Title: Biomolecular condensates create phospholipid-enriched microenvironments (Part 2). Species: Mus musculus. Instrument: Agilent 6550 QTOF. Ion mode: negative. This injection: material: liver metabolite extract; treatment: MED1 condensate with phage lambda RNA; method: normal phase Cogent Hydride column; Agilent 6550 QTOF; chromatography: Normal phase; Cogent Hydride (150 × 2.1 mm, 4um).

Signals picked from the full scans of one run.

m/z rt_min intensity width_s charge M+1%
247.941 23.04 3.5e4 138 - -
455.889 23.04 2.7e4 97 - -
564.856 23.04 1.8e4 78 - -
575.874 23.04 1.5e4 78 - -
397.913 23.04 1.3e4 20 - -
585.862 23.04 1.2e4 63 - -
615.885 23.04 1.0e4 68 - -
709.323 23.04 1.0e4 45 - -
511.876 23.04 9.8e3 70 - -
611.856 23.04 9.6e3 23 - -
644.836 23.04 9.3e3 22 - -
766.812 23.04 6.8e3 7 - -
499.375 23.04 6.8e3 7 - -
347.936 23.04 6.6e3 9 - -
606.862 23.06 2.1e4 98 - -
509.879 23.06 1.9e4 93 - -
513.910 23.06 1.2e4 30 - -
201.990 23.06 8.0e3 38 - -
255.981 23.06 7.1e3 6 - -
486.378 23.06 7.0e3 7 - -
604.862 23.08 2.4e4 93 - -
527.890 23.08 2.2e4 111 - -
366.391 23.08 1.1e4 35 - -
646.873 23.08 7.9e3 20 - -
815.809 23.08 7.7e3 28 - -
340.897 23.08 7.7e3 22 - -
464.876 23.08 6.9e3 12 - -
693.828 23.09 3.8e4 133 - -
248.939 23.09 2.9e4 127 - -
437.932 23.09 1.9e4 109 - -
409.937 23.09 1.9e4 104 - -
794.807 23.09 1.9e4 84 - -
291.948 23.09 1.4e4 77 - -
899.779 23.09 1.2e4 69 - -
809.818 23.09 1.1e4 74 - -
571.848 23.09 9.6e3 28 - -
261.956 23.09 9.3e3 47 - -
901.777 23.09 8.4e3 25 - -
821.800 23.09 6.5e3 12 - -
260.956 23.11 4.4e4 160 - -
405.904 23.11 2.8e4 135 - -
376.394 23.11 1.2e4 54 - -
627.863 23.11 7.3e3 13 - -
464.925 23.11 7.2e3 15 - -
262.954 23.11 7.1e3 13 - -
709.835 23.13 1.8e4 86 - -
542.902 23.13 1.6e4 97 - -
798.802 23.13 1.4e4 75 - -
529.886 23.13 1.1e4 85 - -
294.944 23.13 1.1e4 74 - -
554.360 23.13 1.1e4 49 - -
360.902 23.13 8.3e3 39 - -
540.363 23.13 8.0e3 18 2 105
174.956 23.14 3.9e4 212 - -
168.964 23.14 3.1e4 179 - -
188.972 23.14 2.5e4 123 - -
707.840 23.14 1.6e4 84 - -
771.806 23.14 1.3e4 66 1 68
663.839 23.14 1.3e4 66 - -
457.881 23.14 8.7e3 31 - -
918.784 23.14 7.4e3 17 - -
559.865 23.16 1.5e4 78 - -
810.816 23.16 1.2e4 71 - -
718.827 23.16 8.8e3 43 - -
618.864 23.16 7.2e3 9 - -
439.926 23.18 1.2e4 8 - -
811.813 23.18 1.0e4 52 - -
669.832 23.18 8.7e3 23 - -
584.854 23.18 7.9e3 25 - -
317.945 23.19 2.3e4 123 - -
214.968 23.19 9.6e3 73 - -
980.016 23.19 7.3e3 18 - -
104.021 23.19 6.9e3 20 - -
173.958 23.21 4.4e4 264 - -
285.961 23.21 1.9e4 76 - -
289.271 23.26 9.3e3 14 - -
235.923 23.26 8.0e3 9 - -
407.903 23.27 1.7e4 95 - -
917.785 23.27 8.6e3 50 - -
213.971 23.27 8.0e3 40 - -
353.393 23.27 7.2e3 5 - -
331.918 23.31 1.1e4 80 - -
524.891 23.31 9.2e3 70 - -
168.989 23.32 1.1e4 4 - -
156.021 23.32 1.0e4 13 - -
42.002 23.32 8.9e3 37 - -
420.918 23.34 2.1e4 113 - -
136.992 23.36 1.7e4 113 - -
543.898 23.39 9.4e3 46 - -
450.385 23.39 8.0e3 10 - -
523.892 23.39 7.4e3 7 - -
513.907 23.41 9.4e3 47 - -
397.913 23.42 1.2e4 22 - -
500.376 23.42 8.7e3 9 - -
339.899 23.44 1.3e4 49 - -
980.016 23.44 7.5e3 5 - -
115.921 23.47 1.0e4 64 - -
156.021 23.51 1.1e4 16 - -
480.877 23.54 7.5e3 12 - -
242.962 23.56 1.2e4 23 - -
